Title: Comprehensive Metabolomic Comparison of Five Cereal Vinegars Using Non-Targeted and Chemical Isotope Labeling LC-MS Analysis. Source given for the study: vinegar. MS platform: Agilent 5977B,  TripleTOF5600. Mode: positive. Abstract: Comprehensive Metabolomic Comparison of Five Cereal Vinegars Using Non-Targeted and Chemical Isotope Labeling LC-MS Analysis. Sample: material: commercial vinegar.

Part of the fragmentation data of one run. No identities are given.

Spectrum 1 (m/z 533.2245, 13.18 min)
70.067 (4)
72.081 (4)
86.098 (6)
112.987 (7)
145.046 (4)
173.082 (9)
178.081 (9)
195.068 (37)
195.078 (5)
208.061 (10)
213.082 (89)
219.119 (10)
255.087 (8)
255.161 (8)
277.153 (11)
295.114 (6)
319.171 (9)
342.158 (12)
345.093 (24)
345.123 (100)
345.144 (13)
515.196 (23)
533.220 (27)

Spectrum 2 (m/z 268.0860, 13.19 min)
56.967 (6)
68.052 (7)
86.099 (8)
94.064 (4)
107.015 (4)
109.033 (21)
132.995 (5)
135.012 (12)
136.114 (23)
137.024 (59)
148.040 (8)
153.023 (60)
153.139 (37)
165.023 (44)
179.037 (19)
191.041 (20)
195.143 (6)
195.151 (41)
209.045 (100)
210.126 (6)
222.121 (12)
226.121 (9)
227.061 (84)

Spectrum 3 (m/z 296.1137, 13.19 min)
65.041 (32)
70.067 (6)
86.094 (11)
93.070 (5)
121.031 (17)
133.073 (15)
149.027 (24)
154.068 (5)
164.104 (22)
165.017 (100)
189.090 (5)
194.089 (8)
196.073 (12)
205.091 (5)
208.109 (11)
221.107 (8)
222.125 (14)
226.071 (11)
232.102 (9)
250.103 (13)
252.106 (45)
280.100 (9)

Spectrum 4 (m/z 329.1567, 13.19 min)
69.073 (7)
71.051 (11)
72.084 (11)
86.098 (90)
98.984 (29)
99.044 (50)
105.068 (4)
122.078 (4)
144.114 (4)
166.121 (15)
181.072 (8)
184.131 (40)
189.063 (4)
212.127 (21)
230.076 (28)
257.074 (4)
269.099 (13)
311.144 (8)
329.155 (100)

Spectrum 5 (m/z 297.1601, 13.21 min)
112.038 (4)
191.000 (6)
205.015 (4)
207.034 (5)
208.093 (4)
221.104 (9)
239.113 (7)
248.990 (18)
249.106 (4)
265.014 (15)
266.111 (11)
267.113 (100)
281.051 (27)
282.132 (43)
297.158 (77)

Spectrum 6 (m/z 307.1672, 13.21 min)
72.081 (10)
77.040 (5)
103.053 (11)
120.080 (100)
162.094 (24)
206.083 (4)
219.088 (6)
233.117 (9)
234.105 (5)
234.118 (5)
247.127 (8)
289.201 (6)

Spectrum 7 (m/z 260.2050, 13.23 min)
55.058 (27)
56.059 (20)
57.062 (12)
67.060 (8)
69.072 (8)
70.074 (14)
70.083 (5)
71.955 (8)
72.083 (100)
73.086 (61)
86.098 (96)
87.101 (80)
146.062 (8)
146.119 (7)
147.123 (21)
160.132 (28)
161.138 (73)
186.094 (6)
186.165 (15)
188.107 (8)
190.081 (9)
200.167 (4)
242.111 (19)

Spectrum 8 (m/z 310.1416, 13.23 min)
55.058 (20)
70.067 (68)
72.082 (18)
84.045 (70)
86.099 (45)
120.077 (42)
121.990 (50)
130.062 (22)
136.002 (59)
139.021 (23)
146.036 (17)
148.045 (18)
151.023 (32)
151.085 (65)
152.040 (30)
164.035 (25)
181.059 (39)
184.041 (26)
184.086 (20)
205.083 (45)
209.081 (21)
221.123 (43)
222.050 (21)
235.081 (22)
240.077 (22)
250.051 (61)
252.096 (23)
260.040 (23)
264.130 (31)
274.045 (24)
278.036 (36)
278.054 (100)
283.054 (24)
292.088 (25)
292.181 (16)
308.079 (34)

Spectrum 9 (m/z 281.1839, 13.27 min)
70.069 (13)
107.086 (16)
128.060 (17)
145.072 (55)
149.023 (6)
150.031 (19)
150.057 (19)
151.026 (100)
152.100 (32)
152.113 (19)
191.047 (28)
195.082 (36)
207.103 (22)
265.023 (25)

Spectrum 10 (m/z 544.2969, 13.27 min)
74.064 (12)
86.099 (21)
116.076 (22)
143.081 (11)
161.093 (26)
171.077 (40)
183.107 (31)
183.119 (24)
197.125 (26)
215.139 (21)
225.125 (48)
233.156 (14)
235.146 (11)
238.151 (12)
238.162 (12)
239.136 (15)
242.154 (10)
245.127 (10)
259.208 (10)
263.137 (17)
284.155 (63)
294.141 (19)
312.149 (14)
320.177 (14)
367.188 (12)
377.160 (21)
377.190 (35)
395.189 (100)
413.190 (22)
413.206 (34)
431.242 (10)
480.278 (14)
508.277 (97)
526.198 (43)
526.292 (11)
544.291 (73)

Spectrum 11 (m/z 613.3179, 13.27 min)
86.098 (10)
157.131 (7)
185.134 (4)
197.131 (8)
225.120 (6)
247.132 (17)
268.165 (22)
296.159 (79)
339.201 (24)
367.198 (100)
452.282 (11)
471.235 (7)
480.284 (66)
480.319 (7)
542.253 (5)
595.252 (12)
613.310 (46)

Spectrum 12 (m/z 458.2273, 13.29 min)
72.083 (19)
86.097 (60)
121.061 (15)
147.080 (16)
152.109 (17)
166.126 (29)
176.103 (24)
177.103 (18)
180.075 (24)
182.083 (18)
184.139 (30)
196.093 (100)
202.077 (13)
207.066 (13)
209.069 (13)
213.119 (13)
242.042 (28)
242.093 (21)
247.144 (32)
249.166 (28)
253.099 (14)
253.143 (21)
256.109 (21)
264.105 (22)
269.049 (22)
273.124 (15)
295.159 (61)
295.183 (23)
327.164 (16)
338.153 (25)
376.161 (17)
405.181 (27)
412.171 (82)
440.173 (37)
440.222 (14)
458.228 (67)

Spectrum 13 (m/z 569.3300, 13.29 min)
70.067 (18)
72.084 (10)
86.099 (7)
101.069 (6)
116.069 (8)
120.077 (13)
129.068 (13)
148.079 (7)
160.131 (19)
169.072 (7)
200.100 (34)
213.124 (59)
213.143 (13)
214.127 (43)
217.138 (8)
228.101 (89)
229.147 (9)
253.106 (6)
259.198 (6)
278.102 (13)
311.138 (24)
313.186 (32)
329.155 (17)
339.166 (11)
341.187 (100)
354.144 (7)
360.201 (25)
361.193 (18)
361.217 (11)
379.166 (15)
420.121 (8)
436.168 (12)
454.252 (59)
454.282 (47)
551.164 (34)
551.239 (13)

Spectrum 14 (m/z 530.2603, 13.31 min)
70.063 (3)
70.069 (14)
72.082 (9)
86.097 (6)
136.068 (9)
144.101 (11)
163.095 (3)
169.139 (9)
173.094 (2)
183.147 (2)
197.130 (13)
205.105 (4)
215.137 (3)
221.093 (4)
236.132 (2)
242.135 (2)
248.148 (8)
259.050 (4)
272.137 (3)
272.154 (9)
272.167 (13)
285.122 (9)
296.195 (2)
354.164 (3)
356.161 (27)
359.165 (5)
387.218 (3)
403.134 (11)
415.202 (8)
427.228 (17)
455.226 (3)
530.259 (100)

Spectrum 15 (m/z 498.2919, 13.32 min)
69.073 (23)
86.098 (87)
116.073 (7)
157.134 (42)
171.116 (8)
185.135 (17)
189.122 (13)
197.132 (22)
197.140 (22)
203.140 (32)
207.106 (14)
208.115 (9)
225.112 (5)
237.134 (15)
270.184 (8)
284.127 (27)
296.153 (61)
381.253 (100)
383.182 (19)
383.204 (9)
383.224 (19)
385.177 (19)
409.216 (6)
409.235 (39)
409.255 (26)
454.172 (27)
480.242 (7)
480.266 (42)
498.287 (21)

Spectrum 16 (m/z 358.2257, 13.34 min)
69.073 (6)
86.098 (100)
132.100 (4)
197.129 (4)
198.133 (4)
199.138 (4)
199.180 (76)
227.173 (23)
245.190 (9)

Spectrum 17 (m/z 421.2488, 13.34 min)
55.056 (3)
69.073 (4)
72.083 (2)
86.092 (4)
86.101 (10)
96.045 (17)
97.071 (6)
120.086 (4)
161.110 (5)
164.069 (2)
165.113 (5)
181.101 (8)
182.149 (4)
182.166 (9)
183.156 (18)
185.050 (4)
197.128 (8)
202.094 (2)
206.084 (8)
234.067 (6)
234.080 (11)
238.074 (6)
249.119 (8)
262.070 (7)
262.084 (4)
262.162 (4)
262.196 (11)
277.186 (32)
278.188 (28)
278.202 (34)
293.167 (2)
326.204 (24)
403.160 (40)
403.216 (24)
403.249 (3)
421.245 (100)

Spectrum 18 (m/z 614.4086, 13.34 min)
72.082 (9)
86.098 (16)
116.068 (6)
160.133 (93)
213.120 (6)
231.111 (4)
241.082 (19)
241.105 (4)
259.152 (8)
259.176 (6)
259.199 (100)
259.222 (6)
352.120 (5)
356.218 (5)
369.141 (48)
370.149 (30)
370.157 (18)
416.121 (5)
455.216 (4)
481.276 (9)
483.237 (39)
570.141 (6)
596.207 (22)
596.256 (10)
596.281 (6)
596.291 (14)

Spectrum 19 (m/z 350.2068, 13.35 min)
86.097 (93)
103.053 (6)
120.080 (40)
149.062 (7)
157.134 (100)
166.084 (19)
171.083 (5)
185.131 (24)
279.175 (4)
291.120 (6)

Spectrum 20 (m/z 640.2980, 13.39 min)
235.077 (6)
253.090 (9)
283.131 (8)
332.094 (4)
350.175 (7)
394.162 (100)
411.184 (4)
412.177 (7)
525.259 (5)
622.284 (6)
622.350 (5)
640.296 (69)

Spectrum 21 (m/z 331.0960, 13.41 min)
150.981 (21)
160.076 (7)
242.041 (10)
285.090 (100)
303.098 (6)
313.195 (4)

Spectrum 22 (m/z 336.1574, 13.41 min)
77.042 (15)
93.069 (8)
103.056 (12)
121.063 (49)
147.960 (6)
153.064 (8)
163.104 (5)
172.073 (5)
177.125 (10)
184.060 (5)
193.096 (8)
198.091 (100)
216.103 (20)
232.089 (9)
247.141 (6)
262.096 (5)
286.127 (10)
318.142 (58)
318.165 (5)
318.189 (5)

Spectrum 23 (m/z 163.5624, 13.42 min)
50.025 (7)
55.020 (5)
55.057 (7)
56.967 (53)
57.074 (29)
65.041 (24)
65.971 (8)
67.987 (8)
69.069 (5)
72.082 (5)
77.042 (25)
80.012 (8)
80.944 (6)
81.961 (26)
91.056 (100)
94.020 (12)
103.052 (19)
105.068 (13)
119.051 (10)
128.051 (18)
130.065 (29)
135.097 (15)
150.018 (35)
150.987 (12)

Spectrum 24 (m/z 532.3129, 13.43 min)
72.082 (11)
120.079 (27)
191.120 (45)
194.079 (6)
215.131 (13)
215.147 (4)
219.111 (80)
224.128 (6)
273.162 (15)
288.150 (7)
290.109 (7)
318.182 (100)
362.175 (5)
377.180 (19)
389.196 (8)
389.246 (45)
417.171 (23)
417.251 (65)
514.176 (5)
514.198 (9)
514.261 (6)
532.305 (18)

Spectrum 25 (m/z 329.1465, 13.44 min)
55.056 (5)
56.060 (6)
69.075 (5)
70.067 (4)
71.052 (17)
72.082 (90)
86.097 (21)
91.053 (7)
98.984 (36)
99.046 (35)
101.059 (5)
123.060 (4)
130.061 (4)
131.083 (4)
132.102 (10)
137.062 (7)
146.072 (6)
152.105 (30)
158.117 (6)
170.117 (54)
174.992 (8)
182.077 (45)
183.097 (7)
184.060 (7)
186.090 (7)
188.068 (24)
194.044 (8)
198.112 (20)
215.109 (7)
237.077 (8)
241.125 (4)
294.126 (9)
301.080 (7)
311.188 (4)
329.143 (100)

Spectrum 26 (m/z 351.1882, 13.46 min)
86.098 (11)
131.084 (7)
145.030 (5)
164.078 (8)
177.058 (10)
201.109 (11)
238.105 (100)
242.134 (12)
249.072 (12)
277.134 (7)
333.228 (11)
351.193 (94)

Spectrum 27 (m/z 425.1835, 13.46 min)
72.085 (14)
120.072 (9)
151.041 (16)
152.083 (16)
162.084 (11)
170.075 (17)
188.073 (6)
196.071 (27)
221.126 (19)
227.073 (6)
243.099 (53)
252.078 (20)
255.123 (20)
265.083 (62)
271.096 (28)
351.139 (55)
390.179 (8)
407.206 (9)
425.188 (100)

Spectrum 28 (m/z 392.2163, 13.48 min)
107.047 (2)
138.049 (2)
149.026 (20)
150.030 (19)
156.081 (2)
165.014 (2)
172.084 (2)
182.078 (3)
229.983 (2)
233.164 (3)
249.114 (3)
249.158 (16)
259.114 (2)
275.117 (2)
295.167 (41)
295.188 (6)
303.127 (4)
346.149 (6)
374.156 (16)
392.217 (100)

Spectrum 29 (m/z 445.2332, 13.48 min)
72.083 (13)
137.060 (82)
179.070 (19)
249.154 (6)
250.142 (100)
267.168 (81)
445.227 (77)

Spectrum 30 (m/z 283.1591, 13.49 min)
53.043 (8)
55.061 (4)
77.042 (16)
81.038 (23)
81.076 (10)
91.056 (10)
95.055 (7)
105.069 (7)
120.056 (8)
121.026 (12)
122.095 (16)
125.062 (4)
125.071 (16)
136.067 (42)
149.027 (26)
152.068 (100)
153.057 (18)
163.090 (51)
164.070 (65)
165.052 (21)
165.072 (5)
166.125 (19)
181.059 (19)
205.056 (16)
207.008 (16)
207.028 (10)
208.100 (5)
219.113 (11)
220.125 (21)
246.110 (23)
265.127 (24)
266.140 (65)

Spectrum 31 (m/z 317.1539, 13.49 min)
55.057 (7)
69.072 (30)
76.041 (9)
86.099 (74)
98.098 (14)
101.060 (5)
121.029 (7)
124.041 (4)
129.074 (8)
132.083 (6)
132.104 (14)
139.052 (5)
144.100 (100)
146.113 (14)
163.082 (12)
168.068 (19)
181.090 (5)
183.106 (7)
186.143 (5)
187.084 (7)
195.118 (7)
197.074 (9)
198.086 (19)
199.091 (40)
199.177 (6)
202.107 (8)
203.080 (8)
204.163 (10)
227.077 (6)
229.099 (8)
243.168 (6)
271.135 (11)
271.156 (9)
299.142 (63)
299.232 (25)
317.156 (53)

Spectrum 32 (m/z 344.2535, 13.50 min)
69.072 (6)
72.042 (6)
72.085 (17)
79.054 (9)
86.099 (100)
91.055 (5)
98.994 (15)
103.060 (5)
135.079 (6)
137.972 (6)
137.987 (12)
147.045 (9)
152.059 (18)
177.127 (7)
183.093 (23)
184.072 (13)
199.178 (80)
208.068 (11)
213.113 (7)
224.055 (11)
226.116 (15)
227.174 (30)
241.112 (8)
242.088 (8)
252.042 (12)
298.129 (13)
326.136 (18)
326.161 (9)
327.073 (27)

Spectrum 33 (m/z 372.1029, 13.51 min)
73.048 (28)
74.047 (20)
86.093 (8)
95.084 (5)
98.984 (5)
101.058 (5)
129.061 (7)
131.081 (6)
149.043 (12)
150.051 (19)
169.071 (10)
170.061 (7)
179.974 (7)
190.050 (5)
197.076 (12)
198.116 (7)
208.039 (6)
213.131 (7)
221.115 (6)
223.932 (11)
225.064 (31)
236.103 (6)
239.099 (6)
248.988 (12)
249.993 (26)
250.969 (42)
251.967 (51)
266.011 (7)
266.026 (20)
267.004 (29)
268.000 (100)
282.048 (26)
282.060 (4)
354.125 (5)
354.154 (17)
356.075 (65)

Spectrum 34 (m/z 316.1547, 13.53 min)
134.066 (6)
152.063 (5)
154.064 (4)
180.079 (4)
183.066 (11)
196.067 (4)
196.078 (10)
198.091 (100)
298.139 (86)
316.152 (52)

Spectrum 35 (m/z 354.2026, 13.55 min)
70.067 (28)
72.083 (11)
84.045 (6)
144.101 (100)
183.110 (17)
223.093 (6)

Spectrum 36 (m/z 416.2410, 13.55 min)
69.072 (4)
86.099 (13)
98.097 (5)
144.102 (100)
200.125 (5)
257.182 (30)
285.166 (6)
285.187 (4)

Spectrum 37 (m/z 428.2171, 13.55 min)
68.052 (18)
86.098 (89)
107.048 (17)
110.067 (23)
116.072 (32)
120.079 (66)
137.062 (38)
138.081 (26)
140.108 (42)
144.060 (20)
144.070 (20)
144.105 (20)
146.096 (26)
148.975 (20)
151.071 (27)
154.082 (20)
158.120 (48)
172.100 (29)
180.071 (29)
181.130 (22)
194.082 (15)
196.137 (23)
235.134 (67)
235.155 (17)
236.039 (17)
236.103 (25)
253.097 (17)
269.153 (27)
281.147 (18)
281.163 (18)
285.148 (69)
313.151 (29)
333.178 (100)
333.203 (20)
338.095 (91)
410.151 (50)

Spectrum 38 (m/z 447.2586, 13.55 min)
70.069 (23)
72.079 (9)
73.053 (14)
84.047 (5)
86.098 (67)
116.069 (6)
120.079 (21)
141.100 (20)
149.026 (14)
149.100 (27)
152.073 (21)
156.095 (42)
158.054 (21)
162.055 (7)
169.093 (7)
169.103 (22)
173.125 (44)
191.123 (54)
207.100 (8)
219.122 (25)
229.162 (38)
237.110 (9)
282.102 (9)
287.125 (38)
315.197 (30)
343.004 (21)
384.251 (44)
429.204 (35)
447.253 (100)

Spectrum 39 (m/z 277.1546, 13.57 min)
57.076 (6)
65.045 (11)
70.068 (5)
70.962 (5)
72.044 (5)
77.041 (15)
79.056 (5)
86.098 (28)
91.056 (65)
93.052 (7)
93.069 (6)
107.049 (18)
109.069 (6)
113.037 (6)
114.042 (4)
114.091 (4)
117.067 (12)
118.061 (6)
119.052 (65)
121.100 (6)
136.078 (100)
163.084 (5)
163.122 (12)
173.067 (5)
173.101 (8)
189.101 (5)
204.136 (5)
213.083 (27)
231.111 (20)
235.170 (18)
249.170 (15)
277.158 (34)

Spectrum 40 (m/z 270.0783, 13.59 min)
55.937 (10)
56.945 (8)
70.960 (23)
72.938 (18)
81.071 (14)
82.961 (11)
120.976 (9)
126.981 (17)
134.992 (8)
154.067 (10)
155.019 (12)
155.068 (11)
156.081 (10)
165.036 (51)
166.069 (10)
167.071 (33)
168.077 (53)
169.000 (9)
169.083 (22)
179.076 (13)
180.085 (13)
181.083 (32)
182.077 (14)
182.089 (29)
183.088 (23)
184.093 (25)
196.104 (8)
197.115 (29)
207.100 (14)
208.096 (12)
211.042 (100)
223.125 (18)
224.126 (84)
229.053 (23)
247.054 (14)
252.105 (15)
